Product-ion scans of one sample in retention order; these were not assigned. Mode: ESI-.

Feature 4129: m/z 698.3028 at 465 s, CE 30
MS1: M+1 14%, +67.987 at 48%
Tall (33-100%): 494.3393. Medium (8-33%): 493.3355; 562.3257. Short (0-8%): 494.2957; 187.8549; 402.3059; 230.2813; 82.0216; 93.9485; 186.0922.

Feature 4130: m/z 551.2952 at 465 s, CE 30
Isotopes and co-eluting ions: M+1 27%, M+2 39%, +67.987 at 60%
Tall (33-100%): 493.3362. Medium (8-33%): 551.2956. Short (0-8%): 96.9597; 493.3782; 334.9651; 240.0240; 211.8031; 280.2405; 77.9295; 236.0255; 404.2576; 243.1976.

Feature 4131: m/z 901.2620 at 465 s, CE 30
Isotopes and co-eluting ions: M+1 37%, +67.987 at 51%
Tall (33-100%): 493.3362; 561.3239. Medium (8-33%): 112.9854; 493.3742. Short (0-8%): 409.7474; 192.1850; 248.9601; 317.2332; 735.6646; 187.9731; 166.9814.

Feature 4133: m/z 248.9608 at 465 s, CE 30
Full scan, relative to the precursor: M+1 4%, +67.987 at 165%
Tall (33-100%): 112.9855. Medium (8-33%): 173.4911; 173.4816. Short (0-8%): 229.8819; 223.3170; 211.5934; 83.1460; 102.4976; 98.3710; 165.7261; 105.2079.

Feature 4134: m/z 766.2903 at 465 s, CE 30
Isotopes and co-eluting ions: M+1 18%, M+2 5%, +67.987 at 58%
Tall (33-100%): 494.3394. Medium (8-33%): 562.3250; 493.3360. Short (0-8%): 763.6878; 176.1563; 634.3318; 591.5604; 112.9852; 208.1398; 250.8620.

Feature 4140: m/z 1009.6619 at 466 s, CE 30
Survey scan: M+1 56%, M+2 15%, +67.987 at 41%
Tall (33-100%): 493.3363; 1009.6630. Short (0-8%): 407.2611; 234.0469; 416.4550; 890.9869; 397.4557; 510.0967; 389.7684; 80.0632; 136.0812.

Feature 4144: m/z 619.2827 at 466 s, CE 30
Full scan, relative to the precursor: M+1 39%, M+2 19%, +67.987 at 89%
Tall (33-100%): 493.3365; 551.2944. Short (0-8%): 406.0135; 313.1091; 373.9420; 99.0291; 243.0566; 272.3268; 328.3961; 271.8451; 143.8949.

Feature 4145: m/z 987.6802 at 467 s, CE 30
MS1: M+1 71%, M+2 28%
Tall (33-100%): 493.3361. Short (0-8%): 325.8293; 282.1635; 840.9890; 596.5836; 92.9955; 309.2614; 159.8690; 89.9313; 87.8985.

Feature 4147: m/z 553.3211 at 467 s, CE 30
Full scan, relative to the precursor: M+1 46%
Tall (33-100%): 553.3233; 493.3359; 337.3115. Medium (8-33%): 495.3342. Short (0-8%): 246.2474; 118.8901; 465.2370; 210.9556.

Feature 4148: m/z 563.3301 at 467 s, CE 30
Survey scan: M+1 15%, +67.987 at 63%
Tall (33-100%): 495.3382. Short (0-8%): 493.3356; 494.3413; 96.9597; 405.8151; 445.1928; 95.9271; 145.8770; 306.2045; 208.2047.

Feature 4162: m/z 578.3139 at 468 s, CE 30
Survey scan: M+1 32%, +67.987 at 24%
Tall (33-100%): 493.3359. Medium (8-33%): 578.3141; 494.3403. Short (0-8%): 409.7328; 96.9601; 186.8824; 302.8742; 186.8533.

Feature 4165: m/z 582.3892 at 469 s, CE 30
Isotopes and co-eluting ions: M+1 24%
Tall (33-100%): 314.1123; 582.3898; 313.1089; 284.0688. Medium (8-33%): 285.0723; 295.7345; 103.8487; 313.8210; 154.0038; 353.1037; 250.2827; 215.9913. Short (0-8%): 242.8375.

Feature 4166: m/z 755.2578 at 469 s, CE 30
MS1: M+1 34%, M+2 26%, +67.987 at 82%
Tall (33-100%): 493.3361; 551.2955. Medium (8-33%): 238.8919; 279.2336; 280.2368. Short (0-8%): 241.9804; 216.1445; 483.5196; 142.9921.

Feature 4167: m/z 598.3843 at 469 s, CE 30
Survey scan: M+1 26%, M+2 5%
Tall (33-100%): 287.0923; 288.0961; 329.1031; 195.0300; 598.3833; 330.1064; 329.6954; 509.1832; 396.1457. Medium (8-33%): 152.9604; 196.0339; 127.8571; 213.7558; 99.9316.

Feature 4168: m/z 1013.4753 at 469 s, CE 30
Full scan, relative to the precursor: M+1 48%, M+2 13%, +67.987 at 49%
Tall (33-100%): 148.8358; 152.9955; 591.2104; 945.4882; 148.8173; 148.8528. Medium (8-33%): 82.8815; 523.0265; 839.6429; 141.9834.

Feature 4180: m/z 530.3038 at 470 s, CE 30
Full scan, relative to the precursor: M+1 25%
Tall (33-100%): 530.3076; 312.2996. Medium (8-33%): 311.2961. Short (0-8%): 410.3442; 313.3039; 135.1290; 395.2981; 437.8390; 200.0049; 115.9147; 139.8855.

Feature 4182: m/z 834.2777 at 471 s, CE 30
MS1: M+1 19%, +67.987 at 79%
Tall (33-100%): 494.3396. Medium (8-33%): 562.3266; 493.3368; 408.2762; 282.1321; 662.3759. Short (0-8%): 429.3184; 200.7908; 81.9654; 221.7754; 116.9425; 523.5521; 77.0425.

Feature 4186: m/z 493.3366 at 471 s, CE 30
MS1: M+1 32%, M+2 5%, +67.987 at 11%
Tall (33-100%): 493.3364. Medium (8-33%): 96.9600.

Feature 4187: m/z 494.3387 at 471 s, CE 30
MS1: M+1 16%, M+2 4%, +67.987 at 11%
Tall (33-100%): 494.3392. Medium (8-33%): 96.9600.

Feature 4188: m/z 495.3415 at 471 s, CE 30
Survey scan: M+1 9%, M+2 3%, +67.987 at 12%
Tall (33-100%): 495.3378. Short (0-8%): 96.9600; 98.9559; 98.9638.

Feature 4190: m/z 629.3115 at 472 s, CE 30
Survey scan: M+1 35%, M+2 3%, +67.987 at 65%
Tall (33-100%): 493.3360. Short (0-8%): 561.3238; 173.4833; 173.4928; 96.9597.

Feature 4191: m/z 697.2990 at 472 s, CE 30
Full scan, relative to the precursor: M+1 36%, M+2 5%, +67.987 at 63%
Tall (33-100%): 493.3361. Short (0-8%): 561.3229; 96.9599.

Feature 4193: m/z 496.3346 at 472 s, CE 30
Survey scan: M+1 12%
Tall (33-100%): 496.3376. Short (0-8%): 98.9558; 96.9598; 98.9640; 327.3134; 312.3818; 409.8566; 143.9274; 189.0245; 293.7931.

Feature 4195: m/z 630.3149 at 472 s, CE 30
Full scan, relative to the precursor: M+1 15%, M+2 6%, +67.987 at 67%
Tall (33-100%): 494.3389. Medium (8-33%): 493.3354. Short (0-8%): 562.3273; 494.2957; 412.2603; 170.2221; 106.9834; 571.8775; 385.9317; 91.9250; 358.2825; 386.4241; 130.8345.

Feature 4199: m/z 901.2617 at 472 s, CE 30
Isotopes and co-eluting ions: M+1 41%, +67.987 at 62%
Tall (33-100%): 493.3363; 561.3235. Medium (8-33%): 112.9855. Short (0-8%): 687.0248; 416.4370; 229.1193; 78.8906; 770.9527; 394.3299; 130.1212; 378.4232; 84.9378.

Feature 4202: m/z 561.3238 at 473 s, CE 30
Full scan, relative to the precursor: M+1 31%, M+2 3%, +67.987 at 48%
Tall (33-100%): 493.3361. Short (0-8%): 96.9600.

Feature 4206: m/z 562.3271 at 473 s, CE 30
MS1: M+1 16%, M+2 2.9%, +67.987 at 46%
Tall (33-100%): 494.3391. Short (0-8%): 96.9601; 493.3353; 494.2964.

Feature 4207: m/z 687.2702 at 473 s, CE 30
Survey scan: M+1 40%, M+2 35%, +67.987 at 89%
Tall (33-100%): 493.3361; 551.2933. Short (0-8%): 407.1382; 102.8822; 570.9243; 560.6288; 657.7154; 359.7215; 179.8815; 88.9648; 677.6984; 198.1193; 167.9974; 439.8117.

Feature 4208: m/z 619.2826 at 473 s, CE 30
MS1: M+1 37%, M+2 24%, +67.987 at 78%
Tall (33-100%): 493.3362; 551.2953. Short (0-8%): 497.5803; 133.8442; 123.8899.

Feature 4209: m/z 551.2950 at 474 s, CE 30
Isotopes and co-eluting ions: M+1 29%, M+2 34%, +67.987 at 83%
Tall (33-100%): 493.3362. Medium (8-33%): 551.2955. Short (0-8%): 96.9597; 406.3573; 181.1040; 112.0257; 119.9638; 90.8636.

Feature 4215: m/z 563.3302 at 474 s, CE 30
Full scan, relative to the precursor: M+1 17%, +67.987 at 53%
Tall (33-100%): 495.3382. Short (0-8%): 493.3362; 96.9597; 405.8697; 405.9730; 405.9261; 291.0638; 360.8633; 182.1363; 352.8831.

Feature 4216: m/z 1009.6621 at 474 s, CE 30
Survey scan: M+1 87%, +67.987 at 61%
Tall (33-100%): 493.3361; 148.8317; 1009.6566; 148.8229; 148.8414. Medium (8-33%): 148.8501; 148.8140; 148.8581; 810.9009; 834.5733; 992.6272; 596.9991; 543.1641; 148.8925.

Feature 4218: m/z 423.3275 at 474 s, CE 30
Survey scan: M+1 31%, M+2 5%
Tall (33-100%): 423.3272. Medium (8-33%): 205.1599.

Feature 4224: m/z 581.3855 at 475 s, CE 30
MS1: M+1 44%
Tall (33-100%): 313.1083; 284.0691. Medium (8-33%): 581.3862; 277.1237. Short (0-8%): 240.9296; 196.1442; 391.8138; 310.9746.

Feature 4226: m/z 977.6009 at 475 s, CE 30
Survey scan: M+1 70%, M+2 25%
Tall (33-100%): 655.4224; 437.2547. Medium (8-33%): 277.1816; 347.2225. Short (0-8%): 205.1595; 221.1556; 395.2460; 601.8654; 394.1369; 798.6083; 390.0780; 452.0576; 112.9853; 431.6834.

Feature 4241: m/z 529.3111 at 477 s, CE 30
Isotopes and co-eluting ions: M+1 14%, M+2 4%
Tall (33-100%): 529.3069. Medium (8-33%): 311.2958; 313.3026; 312.2994. Short (0-8%): 79.9570; 80.9647; 315.9652; 263.2806; 99.8616; 454.5555; 128.0779.

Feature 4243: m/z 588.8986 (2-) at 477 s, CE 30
Tall (33-100%): 248.9608; 112.9856. Medium (8-33%): 180.9731; 316.9482; 173.4855. Short (0-8%): 277.1225; 610.3131; 129.3433; 289.3731; 586.3597; 75.6211; 162.0628; 90.6495; 116.6582.

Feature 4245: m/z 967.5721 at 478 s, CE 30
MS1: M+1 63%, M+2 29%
Tall (33-100%): 655.4225; 221.1542; 437.2548. Medium (8-33%): 709.4316; 406.4792; 406.4484; 651.9662; 87.0308; 488.9175; 250.1801; 341.6811; 512.2599; 117.1423.

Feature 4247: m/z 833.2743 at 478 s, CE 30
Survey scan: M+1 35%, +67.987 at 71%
Tall (33-100%): 493.3362. Medium (8-33%): 561.3237. Short (0-8%): 112.9851; 493.2944; 545.5403; 510.2685; 253.8700; 141.1518; 198.1920; 663.7605; 408.1927; 99.0696; 465.2164; 202.1582.

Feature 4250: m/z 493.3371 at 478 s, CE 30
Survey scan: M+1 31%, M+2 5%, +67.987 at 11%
Tall (33-100%): 493.3364. Medium (8-33%): 96.9600.

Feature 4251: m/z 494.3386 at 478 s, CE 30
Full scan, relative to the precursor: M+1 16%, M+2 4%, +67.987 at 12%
Tall (33-100%): 494.3393. Medium (8-33%): 96.9600.

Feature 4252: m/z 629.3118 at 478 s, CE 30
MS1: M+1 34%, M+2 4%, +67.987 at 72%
Tall (33-100%): 493.3361. Short (0-8%): 561.3242; 96.9598.

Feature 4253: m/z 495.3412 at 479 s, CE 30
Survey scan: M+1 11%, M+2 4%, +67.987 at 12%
Tall (33-100%): 495.3380. Short (0-8%): 98.9558; 96.9601; 98.9638.

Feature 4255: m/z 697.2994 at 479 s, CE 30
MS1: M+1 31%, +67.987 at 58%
Tall (33-100%): 493.3361. Short (0-8%): 561.3237; 96.9599.

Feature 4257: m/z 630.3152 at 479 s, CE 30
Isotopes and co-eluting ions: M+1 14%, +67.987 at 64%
Tall (33-100%): 494.3389. Medium (8-33%): 493.3362. Short (0-8%): 562.3249; 407.2380; 192.1817; 96.9598; 88.9790; 189.9682; 378.8192.

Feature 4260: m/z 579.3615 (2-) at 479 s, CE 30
Tall (33-100%): 277.1231; 494.3393; 238.9317; 102.9569. Medium (8-33%): 173.4874; 248.9614; 112.9857; 170.9447; 306.9201; 1107.7953; 495.3412. Short (0-8%): 511.3138; 127.8826; 228.7893.

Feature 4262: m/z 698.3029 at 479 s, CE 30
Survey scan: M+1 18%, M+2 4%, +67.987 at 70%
Tall (33-100%): 494.3391. Medium (8-33%): 493.3356. Short (0-8%): 562.3301; 405.9991; 526.9841; 496.0801.

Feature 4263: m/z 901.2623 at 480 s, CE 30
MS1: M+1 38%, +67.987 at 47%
Tall (33-100%): 493.3360; 561.3230. Medium (8-33%): 112.9857. Short (0-8%): 493.3737; 621.3762; 775.6002; 330.2340; 695.1525; 555.5591; 75.9273; 481.1813.

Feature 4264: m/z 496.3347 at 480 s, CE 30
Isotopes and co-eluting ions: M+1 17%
Tall (33-100%): 496.3378. Medium (8-33%): 98.9559; 148.8345. Short (0-8%): 148.8460; 148.8222; 96.9598; 148.8163; 148.8404; 148.8277; 148.8106; 148.8519; 393.2805; 148.8635; 98.9638.

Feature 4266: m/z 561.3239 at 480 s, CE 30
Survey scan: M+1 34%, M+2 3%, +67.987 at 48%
Tall (33-100%): 493.3361. Short (0-8%): 96.9600.

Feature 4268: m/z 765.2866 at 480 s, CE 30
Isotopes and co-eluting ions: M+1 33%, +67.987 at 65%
Tall (33-100%): 493.3362. Medium (8-33%): 561.3231. Short (0-8%): 112.9854; 82.1012; 223.0537; 482.7055; 324.1320; 430.1402; 152.1251; 96.9598; 96.0756; 94.0179.

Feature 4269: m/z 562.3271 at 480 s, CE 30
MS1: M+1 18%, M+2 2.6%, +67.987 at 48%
Tall (33-100%): 494.3391. Short (0-8%): 493.3347; 96.9601; 494.2964.

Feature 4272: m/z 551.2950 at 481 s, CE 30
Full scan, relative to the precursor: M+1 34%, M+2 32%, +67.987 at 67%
Tall (33-100%): 493.3363. Medium (8-33%): 551.2964. Short (0-8%): 493.2946; 96.9598; 127.0188; 534.3007; 316.1235; 359.3872; 488.4714; 304.2401; 321.1731.

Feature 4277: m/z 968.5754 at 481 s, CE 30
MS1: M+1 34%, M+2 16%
Tall (33-100%): 656.4282; 456.7285; 754.2121; 532.0519; 772.5405; 346.9028; 128.0491.

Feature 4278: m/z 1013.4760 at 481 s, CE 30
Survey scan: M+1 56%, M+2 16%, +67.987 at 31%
Tall (33-100%): 945.4918; 152.9961; 591.2135; 279.2335. Medium (8-33%): 407.7787; 93.9518; 531.2256; 407.7440; 685.8509; 472.3415; 248.0277; 130.8740.

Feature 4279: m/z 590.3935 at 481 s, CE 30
Tall (33-100%): 277.1228; 278.1273. Medium (8-33%): 112.9853; 295.2286; 291.1966; 296.2315; 283.2649; 146.0818; 284.2670; 279.2339; 564.7429; 293.2129; 130.0333; 217.1194.

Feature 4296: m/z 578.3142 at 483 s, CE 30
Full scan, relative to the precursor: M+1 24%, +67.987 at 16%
Tall (33-100%): 493.3363. Medium (8-33%): 148.8338; 578.3132; 494.3401; 148.8270; 148.8215; 148.8454. Short (0-8%): 148.8156; 148.8512; 148.8098; 148.8572; 148.8398; 100.1351; 524.9003.

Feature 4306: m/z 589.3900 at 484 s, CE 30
Tall (33-100%): 277.1230; 112.9855. Medium (8-33%): 248.9605; 295.2280; 180.9729; 279.2340; 283.2644; 146.0823; 493.3365; 293.2127; 217.1191; 291.1969; 309.2076; 311.2228.

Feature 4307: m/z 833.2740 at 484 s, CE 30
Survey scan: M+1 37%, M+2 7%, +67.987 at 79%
Tall (33-100%): 493.3363. Medium (8-33%): 561.3242. Short (0-8%): 112.9857; 699.8796; 104.9648; 457.3053; 316.8975; 361.3702; 516.2725.

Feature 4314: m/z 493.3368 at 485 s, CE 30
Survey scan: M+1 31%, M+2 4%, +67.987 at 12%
Tall (33-100%): 493.3363. Medium (8-33%): 96.9600.

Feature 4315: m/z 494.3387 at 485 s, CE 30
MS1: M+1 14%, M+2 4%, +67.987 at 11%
Tall (33-100%): 494.3393. Medium (8-33%): 96.9600.

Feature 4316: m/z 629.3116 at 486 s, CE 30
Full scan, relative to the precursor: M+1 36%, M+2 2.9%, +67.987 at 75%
Tall (33-100%): 493.3361. Short (0-8%): 561.3224; 96.9598.

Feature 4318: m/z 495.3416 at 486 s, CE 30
Tall (33-100%): 495.3439. Short (0-8%): 96.9600; 98.9559; 98.9641.

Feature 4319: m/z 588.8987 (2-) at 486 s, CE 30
Tall (33-100%): 248.9606; 112.9856; 180.9730. Medium (8-33%): 173.4894; 316.9482. Short (0-8%): 279.2323; 277.1222; 691.2836; 403.2177; 183.4366; 722.3996; 827.6255; 207.1974; 313.3001.

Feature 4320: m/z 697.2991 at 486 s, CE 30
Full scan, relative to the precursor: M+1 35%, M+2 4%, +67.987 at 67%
Tall (33-100%): 493.3361. Short (0-8%): 561.3231; 126.9048; 493.3785.

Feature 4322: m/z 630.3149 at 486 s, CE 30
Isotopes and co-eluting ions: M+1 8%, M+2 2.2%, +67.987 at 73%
Tall (33-100%): 494.3390. Medium (8-33%): 493.3366. Short (0-8%): 562.3256; 286.3260; 419.5150; 251.8045; 94.0271; 459.7550; 423.7578; 151.1559.

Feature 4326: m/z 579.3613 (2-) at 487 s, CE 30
Tall (33-100%): 238.9325; 277.1230; 494.3387; 173.4847; 102.9566. Medium (8-33%): 112.9855; 170.9440; 306.9189; 248.9604; 92.3946; 250.3719; 320.0305; 1076.9839; 112.1593.

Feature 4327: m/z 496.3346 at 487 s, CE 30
Tall (33-100%): 98.9559; 96.9600; 263.9389. Medium (8-33%): 346.1414; 351.7717.

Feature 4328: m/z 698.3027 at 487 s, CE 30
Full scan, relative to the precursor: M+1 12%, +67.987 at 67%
Tall (33-100%): 494.3393. Medium (8-33%): 148.8313; 493.3358. Short (0-8%): 148.8433; 148.8197; 148.8253; 148.8494; 562.3275; 148.8380; 148.8555; 148.8139; 90.0649; 383.0769; 264.0352.

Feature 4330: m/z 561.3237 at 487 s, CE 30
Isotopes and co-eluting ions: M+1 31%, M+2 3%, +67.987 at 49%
Tall (33-100%): 493.3362. Short (0-8%): 311.2958; 96.9600; 481.3094.

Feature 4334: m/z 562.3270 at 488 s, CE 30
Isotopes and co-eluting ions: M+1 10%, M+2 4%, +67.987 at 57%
Tall (33-100%): 494.3393. Short (0-8%): 493.3363; 96.9596; 312.2987; 494.2962; 311.2954; 193.9325; 534.1279; 406.2057.

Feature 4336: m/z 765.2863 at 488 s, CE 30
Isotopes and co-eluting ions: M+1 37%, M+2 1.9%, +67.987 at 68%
Tall (33-100%): 493.3363. Medium (8-33%): 561.3230. Short (0-8%): 112.9854; 381.9493; 266.9735; 406.0819; 365.4509; 406.1532; 388.9143; 106.9376; 136.1034.

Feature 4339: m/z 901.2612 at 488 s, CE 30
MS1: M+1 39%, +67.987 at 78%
Tall (33-100%): 493.3363; 561.3231. Medium (8-33%): 112.9853; 409.2312. Short (0-8%): 582.8165; 498.3880; 89.9602; 688.8674; 483.3580; 110.0468; 149.1796; 357.8213; 835.6846; 187.0782.

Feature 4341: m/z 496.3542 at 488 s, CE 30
Tall (33-100%): 496.3493. Short (0-8%): 98.9556; 96.9602; 365.6844; 98.9639; 105.8602; 351.4078; 128.1044.

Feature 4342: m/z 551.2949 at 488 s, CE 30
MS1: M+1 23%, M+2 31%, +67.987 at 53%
Tall (33-100%): 493.3359. Medium (8-33%): 551.2949. Short (0-8%): 505.3460; 281.7472; 409.7544; 405.0536; 197.1063; 90.1032; 294.6758; 136.0712; 97.8627; 75.9201.

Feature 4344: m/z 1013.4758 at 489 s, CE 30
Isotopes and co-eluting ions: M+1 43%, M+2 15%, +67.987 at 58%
Tall (33-100%): 148.8286; 148.8377; 152.9956; 945.4864; 591.2123; 148.8459; 148.8200; 148.8539; 148.8119. Medium (8-33%): 568.9180; 865.8351; 148.8624; 197.9856; 240.7990.

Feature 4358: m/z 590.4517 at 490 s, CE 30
Tall (33-100%): 277.1227; 292.2008; 280.2368; 112.9854; 590.4473; 295.2285; 296.2308; 310.2110; 278.1264; 256.9131; 114.9655; 279.2333; 586.2087; 123.1368.

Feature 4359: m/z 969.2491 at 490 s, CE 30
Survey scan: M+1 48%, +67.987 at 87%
Tall (33-100%): 493.3350; 561.3240. Medium (8-33%): 112.9852; 349.9878; 400.7297; 431.0951; 354.1537; 303.9706; 76.0044.

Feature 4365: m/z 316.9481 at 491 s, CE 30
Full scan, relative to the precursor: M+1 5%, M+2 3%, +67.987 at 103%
Tall (33-100%): 112.9855.

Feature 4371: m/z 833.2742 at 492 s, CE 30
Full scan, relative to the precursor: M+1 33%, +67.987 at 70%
Tall (33-100%): 493.3364. Medium (8-33%): 561.3237. Short (0-8%): 112.9854; 591.3000; 743.6096; 405.4693; 708.0676; 194.9076; 351.1390.

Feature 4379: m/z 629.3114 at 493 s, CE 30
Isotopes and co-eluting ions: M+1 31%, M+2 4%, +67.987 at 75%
Tall (33-100%): 493.3361. Short (0-8%): 561.3226; 493.3789; 96.9599.

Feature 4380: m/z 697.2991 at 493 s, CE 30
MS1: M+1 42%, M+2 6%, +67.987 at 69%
Tall (33-100%): 493.3363. Short (0-8%): 561.3250; 493.2942; 493.3796; 115.9957; 383.0018; 425.2370; 395.9552; 543.3813; 96.9603; 147.1238; 88.0487; 470.5567; 223.1003.

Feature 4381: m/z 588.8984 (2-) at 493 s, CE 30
Tall (33-100%): 248.9606; 112.9855; 180.9731. Medium (8-33%): 316.9477. Short (0-8%): 173.4889; 510.8246; 410.2326; 612.2275; 327.7694; 559.5094; 349.5147; 296.8086; 218.2627; 898.9246.

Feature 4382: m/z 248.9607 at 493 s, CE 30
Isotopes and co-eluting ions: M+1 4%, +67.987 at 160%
Tall (33-100%): 112.9856. Short (0-8%): 173.4907; 173.4828; 135.3565; 219.9523; 83.5561; 233.5432.

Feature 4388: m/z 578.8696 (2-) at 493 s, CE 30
Tall (33-100%): 238.9320; 102.9569. Medium (8-33%): 493.3359; 173.4907; 306.9192; 170.9441; 112.9856; 173.4815; 248.9607; 180.9727. Short (0-8%): 494.3442; 316.5657; 491.0724; 415.0278.

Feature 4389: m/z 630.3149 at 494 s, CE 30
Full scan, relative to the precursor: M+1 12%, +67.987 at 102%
Tall (33-100%): 494.3391. Medium (8-33%): 493.3366; 562.3270. Short (0-8%): 191.7772; 502.4370; 585.5385; 589.5833; 457.2355; 406.7693; 237.2869; 146.8479; 142.9224; 307.8882; 93.0411.

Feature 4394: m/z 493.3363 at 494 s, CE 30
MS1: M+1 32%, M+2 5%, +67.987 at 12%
Tall (33-100%): 493.3362. Medium (8-33%): 96.9600.

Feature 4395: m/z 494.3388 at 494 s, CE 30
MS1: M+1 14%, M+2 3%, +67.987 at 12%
Tall (33-100%): 494.3393. Medium (8-33%): 96.9600. Short (0-8%): 173.4846.

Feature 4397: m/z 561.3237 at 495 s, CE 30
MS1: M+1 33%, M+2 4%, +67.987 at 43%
Tall (33-100%): 493.3361. Medium (8-33%): 311.2958. Short (0-8%): 96.9600; 481.3091.

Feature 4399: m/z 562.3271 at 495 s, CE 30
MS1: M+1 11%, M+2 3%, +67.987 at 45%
Tall (33-100%): 494.3394. Medium (8-33%): 312.2994. Short (0-8%): 493.3354; 311.2955; 96.9598; 482.3130; 324.0605; 281.8795; 280.2137; 385.8040; 451.0479; 231.1232; 361.8906; 312.1398.

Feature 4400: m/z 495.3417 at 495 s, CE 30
Tall (33-100%): 495.3448. Short (0-8%): 96.9601; 98.9558; 193.1290; 330.8597; 166.9421.

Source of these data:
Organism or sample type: Helicoverpa armigera
Instrument: Thermo Fusion Tribrid Orbitrap
Study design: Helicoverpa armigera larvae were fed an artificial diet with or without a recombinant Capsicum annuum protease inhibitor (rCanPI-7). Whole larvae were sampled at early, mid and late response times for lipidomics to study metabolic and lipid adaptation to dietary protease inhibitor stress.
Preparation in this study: Lipids extracted from whole larvae with MTBE/methanol/water (Matyash); reversed-phase UPLC, Orbitrap Fusion Tribrid, ESI positive and negative modes, MS1 120,000 resolution, data-dependent MS/MS.
Time: mid response (12-24 h)
Material: whole larvae
Method: negative mode
Medium: artificial diet
Treatment: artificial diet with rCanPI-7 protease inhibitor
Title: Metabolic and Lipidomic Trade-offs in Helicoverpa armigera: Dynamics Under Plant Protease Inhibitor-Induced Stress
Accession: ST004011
